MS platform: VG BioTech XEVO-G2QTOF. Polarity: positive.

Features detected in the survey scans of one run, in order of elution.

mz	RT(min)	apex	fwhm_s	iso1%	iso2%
570.464	10.94	1.5e2	3	-	-
635.429	10.95	2.9e2	4	-	-
526.426	10.95	2.9e2	10	-	-
465.379	10.95	2.1e2	5	-	-
269.246	10.95	2.0e2	4	-	-
615.415	10.95	1.9e2	3	-	-
383.251	10.95	1.3e2	3	-	-
655.379	10.95	1.2e2	4	-	-
268.078	10.96	2.2e2	4	-	-
130.157	10.96	2.0e2	4	-	-
235.137	10.96	1.6e2	9	-	-
616.408	10.96	1.6e2	9	-	-
416.285	10.96	1.6e2	8	-	-
163.112	10.96	1.3e2	4	-	-
547.371	10.96	2.3e2	4	-	-
422.387	10.96	1.8e2	3	-	-
241.217	10.97	2.6e2	6	-	-
295.224	10.97	2.3e2	7	-	-
321.228	10.97	2.2e2	4	-	-
473.314	10.97	1.4e2	8	-	-
392.281	10.97	1.3e2	4	-	-
268.084	10.98	3.3e2	10	-	-
351.193	10.98	1.9e2	8	-	-
182.984	10.98	1.8e2	5	-	-
233.078	10.98	1.8e2	7	-	-
315.195	10.98	1.6e2	8	-	-
228.230	10.98	1.2e2	5	-	-
299.253	10.98	1.1e2	9	-	-
255.227	10.99	2.3e2	8	-	-
195.121	10.99	2.2e2	8	-	-
151.095	10.99	1.8e2	5	-	-
321.223	10.99	1.5e2	10	-	-
284.915	10.99	1.4e2	5	-	-
236.143	10.99	1.2e2	3	-	-
549.175	11.01	3.3e2	5	-	-
297.237	11.01	2.2e2	5	-	-
179.066	11.01	1.7e2	7	-	-
211.133	11.04	1.3e2	6	-	-
202.176	11.05	3.1e2	8	-	-
225.172	11.05	2.9e2	5	-	-
391.285	11.05	2.8e2	11	21	-
279.237	11.05	2.2e2	9	-	-
100.075	11.05	2.2e2	21	-	-
102.073	11.05	1.7e2	17	-	-
525.214	11.05	1.7e2	8	-	-
293.208	11.05	1.6e2	12	-	-
254.154	11.07	3.1e2	14	-	-
136.021	11.07	2.3e2	7	-	-
235.175	11.07	2.2e2	10	-	-
170.093	11.07	2.0e2	5	-	-
251.185	11.07	1.5e2	5	-	-
103.954	11.07	1.3e2	13	-	-
611.320	11.08	2.6e2	3	-	-
225.165	11.08	2.6e2	7	-	-
279.093	11.08	1.8e2	16	-	-
289.132	11.08	1.5e2	14	-	-
236.138	11.11	2.2e2	13	-	-
459.303	11.11	1.9e2	8	-	-
381.168	11.11	1.5e2	11	-	-
237.146	11.11	1.3e2	9	-	-
187.124	11.12	2.4e2	13	-	-
377.232	11.12	1.9e2	6	-	-
525.229	11.13	1.8e2	5	-	-
143.125	11.13	1.7e2	16	-	-
226.172	11.13	1.3e2	5	-	-
279.097	11.17	2.3e2	11	-	-
153.126	11.17	1.3e2	8	-	-
158.116	11.18	2.1e2	6	-	-
354.411	11.18	2.1e2	14	-	-
293.215	11.18	1.6e2	8	-	-
251.181	11.18	1.6e2	7	-	-
139.987	11.19	1.4e2	6	-	-
234.957	11.21	1.2e2	6	-	-
170.100	11.21	1.2e2	6	-	-
281.247	11.23	3.1e2	12	-	-
200.166	11.23	2.2e2	7	-	-
140.105	11.23	1.5e2	8	-	-
431.188	11.23	1.1e2	15	-	-
351.186	11.24	1.3e2	3	-	-
142.097	11.24	3.0e2	18	-	-
234.964	11.24	2.2e2	4	-	-
236.142	11.24	1.8e2	11	-	-
170.095	11.24	1.8e2	14	-	-
129.110	11.24	1.3e2	6	-	-
459.316	11.24	1.2e2	8	-	-
225.171	11.25	2.2e2	7	-	-
233.071	11.25	1.5e2	13	-	-
88.075	11.25	1.4e2	6	-	-
401.207	11.25	1.2e2	12	-	-
184.133	11.26	3.1e2	21	-	-
207.159	11.26	2.8e2	20	-	-
198.149	11.26	1.9e2	7	-	-
200.163	11.26	1.9e2	8	-	-
235.137	11.26	1.8e2	7	-	-
136.025	11.26	1.8e2	5	-	-
225.166	11.30	3.2e2	6	-	-
200.125	11.30	2.8e2	11	-	-
184.983	11.30	2.5e2	9	-	-
423.292	11.30	1.9e2	4	-	-
191.964	11.30	1.4e2	8	-	-
103.957	11.30	1.4e2	5	-	-
297.242	11.30	1.2e2	6	-	-
335.201	11.31	3.5e2	8	-	-
289.142	11.31	3.1e2	7	-	-
149.025	11.31	1.4e2	6	-	-
112.088	11.31	1.3e2	7	-	-
187.126	11.32	1.8e2	7	-	-
236.960	11.33	2.6e2	10	-	-
365.173	11.33	2.3e2	4	-	-
339.341	11.33	2.2e2	4	-	-
399.199	11.33	1.8e2	6	-	-
254.159	11.33	1.8e2	7	-	-
385.350	11.33	1.7e2	6	-	-
293.208	11.33	1.2e2	6	-	-
565.150	11.34	2.5e2	9	-	-
271.276	11.34	1.6e2	5	-	-
202.173	11.34	1.5e2	8	-	-
70.065	11.34	1.3e2	24	-	-
115.089	11.34	1.2e2	2	-	-
367.179	11.35	1.9e2	6	-	-
383.182	11.35	1.3e2	5	-	-
367.186	11.36	2.8e2	13	-	-
351.191	11.37	3.0e2	8	-	-
200.130	11.37	2.5e2	4	-	-
415.188	11.37	1.5e2	7	-	-
226.178	11.38	1.1e2	9	-	-
235.133	11.39	1.9e2	7	-	-
289.152	11.39	1.3e2	8	-	-
114.090	11.40	1.1e2	21	-	-
202.182	11.44	3.0e2	4	-	-
409.165	11.44	1.8e2	6	-	-
170.090	11.44	1.4e2	4	-	-
525.229	11.45	3.3e2	6	-	-
240.160	11.45	2.8e2	4	-	-
279.099	11.46	1.7e2	10	-	-
535.312	11.46	1.4e2	5	-	-
59.059	11.46	1.2e2	11	-	-
111.018	11.47	3.1e2	8	-	-
354.407	11.47	1.8e2	4	-	-
283.261	11.47	1.3e2	8	-	-
279.159	11.49	2.8e2	7	-	-
231.103	11.49	1.7e2	11	-	-
523.844	11.49	1.6e2	6	-	-
187.130	11.49	1.6e2	11	-	-
170.097	11.49	1.5e2	3	-	-
363.155	11.49	1.5e2	13	-	-
236.145	11.49	1.4e2	4	-	-
198.148	11.49	1.3e2	5	-	-
167.035	11.50	3.0e2	4	-	-
129.063	11.50	2.0e2	3	-	-
985.638	11.50	1.7e2	7	-	-
184.986	11.50	1.5e2	7	-	-
490.798	11.50	1.4e2	8	-	-
479.831	11.50	1.3e2	6	-	-
854.583	11.51	3.1e2	8	-	-
200.164	11.51	2.3e2	5	-	-
788.600	11.51	1.4e2	7	-	-
631.101	11.51	1.3e2	9	-	-
347.183	11.51	1.2e2	7	-	-
941.642	11.53	1.8e2	5	86	-
855.540	11.53	1.7e2	8	-	-
182.189	11.53	1.7e2	11	-	-
502.342	11.53	1.5e2	6	-	-
399.175	11.53	1.3e2	11	-	-
468.275	11.53	1.2e2	7	-	-
525.223	11.54	2.5e2	5	-	-
855.562	11.54	1.5e2	7	-	-
459.328	11.54	1.1e2	5	-	-
367.193	11.57	2.1e2	10	-	-
899.604	11.57	1.8e2	6	43	-
534.310	11.57	1.6e2	11	101	-
556.835	11.57	1.3e2	7	-	-
700.555	11.58	2.6e2	8	-	-
225.170	11.58	1.5e2	6	-	-
202.181	11.59	3.3e2	7	-	-
786.469	11.59	3.1e2	3	-	-
656.540	11.59	2.3e2	5	-	-
490.283	11.59	2.2e2	4	-	-
351.186	11.60	2.2e2	7	-	-
158.154	11.60	1.3e2	8	-	-
854.555	11.61	2.7e2	5	-	-
723.482	11.61	2.0e2	5	-	-
354.419	11.61	1.8e2	4	-	-
480.426	11.62	2.7e2	4	-	-
234.963	11.62	2.4e2	11	-	-
284.295	11.62	1.4e2	6	-	-
122.923	11.62	1.4e2	9	-	-
139.915	11.62	1.3e2	2	-	-
275.129	11.62	1.2e2	9	-	-
722.513	11.62	1.2e2	7	-	-
678.466	11.63	3.6e2	7	47	-
767.503	11.63	2.4e2	8	-	-
502.357	11.63	2.3e2	5	-	-
102.074	11.63	2.2e2	4	-	-
363.163	11.63	2.2e2	7	-	-
457.316	11.63	2.1e2	6	-	-
158.116	11.63	1.9e2	12	-	-
766.534	11.63	1.7e2	10	-	-
591.413	11.63	1.6e2	3	-	-
853.536	11.63	1.4e2	3	-	-
365.161	11.64	2.2e2	5	-	-
184.133	11.65	1.9e2	4	-	-
354.404	11.65	1.6e2	13	-	-
236.964	11.66	2.5e2	4	-	-
143.119	11.66	1.9e2	2	-	-
468.281	11.66	1.4e2	2	-	-
633.422	11.67	3.6e2	4	-	-
153.134	11.67	3.0e2	5	-	-
810.545	11.67	2.8e2	4	-	-
337.212	11.67	1.7e2	8	-	-
225.165	11.67	1.4e2	5	-	-
502.339	11.67	1.3e2	4	-	-
399.181	11.67	1.7e2	6	-	-
391.279	11.67	1.5e2	9	-	-
158.124	11.67	1.3e2	4	-	-
809.516	11.70	2.1e2	4	-	-
136.025	11.70	1.8e2	6	-	-
347.187	11.70	1.7e2	9	-	-
251.178	11.70	1.2e2	6	-	-
146.981	11.71	2.9e2	7	-	-
335.189	11.71	2.4e2	2	-	-
363.159	11.71	2.4e2	4	-	-
149.019	11.71	1.2e2	5	-	-
129.109	11.71	1.2e2	7	-	-
765.525	11.72	2.1e2	4	-	-
413.168	11.72	1.5e2	7	-	-
222.848	11.72	1.2e2	5	-	-
381.164	11.73	2.3e2	6	-	-
391.288	11.73	1.2e2	7	-	-
383.187	11.73	1.1e2	3	-	-
200.127	11.74	2.5e2	5	-	-
129.064	11.74	2.3e2	2	-	-
353.212	11.74	1.7e2	6	-	-
139.914	11.74	1.4e2	9	-	-
189.962	11.74	1.3e2	2	-	-
677.435	11.74	1.2e2	6	-	-
282.220	11.74	1.4e2	3	-	-
334.051	11.74	1.2e2	11	-	-
351.193	11.75	3.2e2	29	-	-
369.204	11.75	2.4e2	18	-	-
189.048	11.76	1.4e2	3	-	-
353.205	11.77	2.6e2	9	-	-
525.230	11.77	2.6e2	11	-	-
336.206	11.77	1.3e2	3	-	-
425.150	11.77	1.3e2	3	-	-
254.155	11.77	3.5e2	4	-	-
365.162	11.77	2.9e2	2	-	-
198.147	11.77	1.5e2	3	-	-
638.411	11.78	2.0e2	6	-	-
207.161	11.78	1.6e2	11	-	-
86.082	11.78	1.3e2	3	-	-
637.397	11.79	2.9e2	7	-	-
465.330	11.79	1.3e2	8	-	-
187.128	11.80	1.7e2	8	-	-
413.173	11.81	2.0e2	4	-	-
275.127	11.81	1.7e2	7	-	-
565.155	11.81	1.4e2	5	-	-
336.198	11.81	1.4e2	7	-	-
351.183	11.84	2.2e2	10	-	-
146.984	11.84	2.1e2	8	-	-
122.922	11.84	1.9e2	11	-	-
381.171	11.85	2.1e2	8	-	-
234.966	11.85	2.0e2	7	-	-
182.189	11.85	1.1e2	4	-	-
353.209	11.86	3.0e2	5	-	-
236.144	11.86	2.5e2	4	-	-
122.926	11.86	2.0e2	10	-	-
143.125	11.87	3.0e2	8	-	-
266.149	11.88	3.4e2	4	-	-
353.203	11.88	2.8e2	8	-	-
235.182	11.88	2.1e2	12	-	-
226.178	11.88	1.4e2	8	-	-
379.158	11.88	1.3e2	4	-	-
383.174	11.88	1.1e2	5	-	-
525.221	11.89	2.6e2	9	37	-
337.213	11.89	2.0e2	3	-	-
347.175	11.89	1.4e2	4	-	-
246.117	11.89	1.2e2	5	-	-
146.976	11.90	3.1e2	4	-	-
202.177	11.90	2.5e2	10	-	-
504.813	11.91	1.9e2	7	-	-
129.068	11.91	1.1e2	5	-	-
171.145	11.92	3.3e2	7	-	-
139.915	11.92	1.8e2	3	-	-
548.833	11.92	1.2e2	7	-	-
925.604	11.93	3.3e2	5	-	-
363.159	11.93	1.8e2	3	-	-
882.590	11.93	1.8e2	7	-	-
570.343	11.93	1.5e2	11	-	-
129.063	11.93	1.5e2	5	-	-
482.300	11.93	1.3e2	6	-	-
235.137	11.93	1.3e2	9	-	-
537.874	11.93	1.2e2	5	-	-
234.962	11.94	2.4e2	11	-	-
321.230	11.94	1.2e2	4	-	-
354.405	11.95	1.7e2	9	-	-
816.639	11.95	1.5e2	7	-	-
233.081	11.95	1.4e2	7	-	-
1013.682	11.95	1.3e2	9	-	-
838.565	11.98	3.2e2	4	-	-
254.153	11.98	2.9e2	18	-	-
337.205	11.98	2.2e2	3	-	-
882.620	11.98	1.7e2	6	-	-
225.167	11.98	1.6e2	9	-	-
379.153	11.98	1.2e2	4	-	-
122.922	11.99	2.0e2	16	-	-
236.143	11.99	1.5e2	4	-	-
493.845	11.99	1.4e2	8	-	-
526.818	12.00	2.3e2	7	-	-
882.607	12.00	1.8e2	7	-	-
200.169	12.00	1.2e2	3	-	-
706.502	12.00	2.6e2	4	-	-
100.073	12.00	1.6e2	3	-	-
158.115	12.00	1.4e2	5	-	-
202.180	12.01	3.0e2	3	-	-
399.180	12.01	1.7e2	3	-	-
751.515	12.01	1.5e2	2	-	-
772.616	12.01	1.3e2	8	-	-
750.522	12.02	2.5e2	8	-	-
112.087	12.02	1.8e2	12	-	-
596.516	12.02	1.6e2	3	-	-
548.339	12.02	1.3e2	2	-	-
640.529	12.03	2.1e2	2	-	-
200.128	12.03	1.9e2	8	-	-
189.963	12.03	1.8e2	7	-	-
685.569	12.03	1.7e2	2	-	-
565.155	12.03	1.5e2	10	-	-
281.299	12.03	1.3e2	2	-	-
351.197	12.04	3.0e2	8	34	-
504.312	12.04	2.4e2	5	67	-
969.653	12.04	1.8e2	3	-	-
529.375	12.04	1.6e2	5	-	-
282.220	12.04	1.2e2	6	-	-
234.964	12.04	2.6e2	6	-	-
354.411	12.04	1.9e2	8	-	-
191.961	12.05	1.9e2	4	-	-
337.204	12.05	1.5e2	5	-	-
170.100	12.05	1.2e2	6	-	-
198.146	12.05	1.2e2	7	-	-
617.441	12.06	3.4e2	7	-	-
184.986	12.06	1.8e2	7	-	-
347.181	12.06	1.3e2	8	-	-
529.394	12.07	2.5e2	7	-	-
100.076	12.07	2.4e2	4	-	-
102.090	12.07	1.6e2	7	-	-
112.018	12.07	1.2e2	3	-	-
363.158	12.07	3.2e2	7	-	-
153.141	12.07	3.0e2	4	-	-
236.146	12.07	2.2e2	5	-	-
130.161	12.07	2.0e2	5	-	-
413.175	12.07	1.9e2	8	-	-
365.173	12.08	2.8e2	6	-	-
284.331	12.08	1.4e2	6	-	-
240.157	12.09	2.5e2	11	-	-
338.346	12.09	2.5e2	11	-	-
429.001	12.09	1.3e2	6	-	-
441.342	12.12	1.4e2	5	-	-
381.167	12.13	1.7e2	6	-	-
353.196	12.13	1.4e2	5	-	-
114.091	12.13	1.4e2	10	-	-
321.141	12.13	1.2e2	3	-	-
233.077	12.14	3.0e2	7	-	-
428.383	12.14	2.4e2	6	-	-
485.358	12.14	2.0e2	8	-	-
354.414	12.14	1.5e2	4	-	-
429.235	12.14	1.4e2	5	-	-
200.161	12.14	1.2e2	5	-	-
279.099	12.15	1.7e2	10	-	-
136.019	12.15	1.4e2	3	-	-
122.926	12.17	2.3e2	12	-	-
191.957	12.17	1.7e2	4	-	-
467.325	12.17	1.7e2	6	-	-
415.183	12.17	1.2e2	2	-	-
143.127	12.18	2.0e2	13	-	-
525.215	12.18	1.8e2	6	-	-
207.157	12.19	1.3e2	2	-	-
112.085	12.20	2.1e2	6	-	-
338.338	12.20	1.9e2	3	-	-
369.190	12.20	1.2e2	8	-	-
202.176	12.21	1.9e2	5	-	-
240.164	12.21	1.6e2	8	-	-
86.077	12.21	1.2e2	7	-	-
130.161	12.22	2.4e2	6	-	-
422.297	12.22	1.3e2	3	-	-
234.962	12.22	3.5e2	9	-	-
354.404	12.22	2.6e2	6	-	-
383.187	12.22	1.2e2	4	-	-
70.064	12.22	1.2e2	5	-	-
187.123	12.23	2.7e2	6	-	-
282.222	12.23	1.4e2	4	-	-
399.192	12.23	1.2e2	5	-	-
353.202	12.26	2.9e2	5	-	-
365.163	12.26	2.6e2	9	-	-
337.209	12.26	2.5e2	7	-	-
381.158	12.26	1.4e2	6	-	-
233.083	12.27	1.6e2	4	-	-
231.100	12.29	2.6e2	13	-	-
429.240	12.29	1.4e2	6	-	-
225.168	12.29	1.4e2	9	-	-
170.097	12.29	1.3e2	6	-	-
